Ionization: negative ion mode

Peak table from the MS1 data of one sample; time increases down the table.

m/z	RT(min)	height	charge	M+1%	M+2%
606.076	1.15	2.3e1	-	-	-
163.058	1.15	5.1e0	-	-	-
390.035	1.16	3.9e1	-	-	-
539.133	1.17	4.0e1	-	-	-
654.038	1.17	2.3e1	-	-	-
323.021	1.17	1.9e1	-	-	-
505.157	1.17	1.6e1	-	-	-
426.020	1.17	1.0e1	-	-	-
554.919	1.17	9.1e0	-	-	-
693.151	1.17	8.6e0	-	-	-
741.121	1.18	6.1e0	-	-	-
173.006	1.18	3.8e1	-	-	-
337.081	1.18	1.3e1	-	-	-
270.841	1.18	7.1e0	-	-	-
432.858	1.18	5.3e0	-	-	-
308.075	1.19	3.0e1	-	-	-
479.945	1.19	1.5e1	-	-	-
338.067	1.20	2.5e1	-	-	-
210.086	1.20	2.0e1	-	-	-
399.934	1.21	3.0e1	-	-	-
666.046	1.21	1.8e1	-	-	-
176.027	1.21	1.7e1	-	-	-
189.001	1.21	1.7e1	-	-	-
391.100	1.21	1.3e1	-	-	-
145.059	1.21	1.2e1	-	-	-
401.955	1.22	4.2e1	-	-	-
314.999	1.22	9.1e0	-	-	-
288.070	1.23	2.4e1	-	-	-
325.909	1.23	2.2e1	-	-	-
160.004	1.23	1.9e1	-	-	-
111.010	1.23	1.1e1	-	-	-
127.002	1.23	7.1e0	-	-	-
112.987	1.23	2.8e1	-	-	-
323.888	1.23	2.1e1	-	-	-
183.012	1.23	1.7e1	-	-	-
124.985	1.23	1.0e1	-	-	-
158.938	1.23	6.1e0	-	-	-
324.897	1.24	1.2e1	-	-	-
111.005	1.24	1.0e1	-	-	-
200.950	1.24	9.9e0	-	-	-
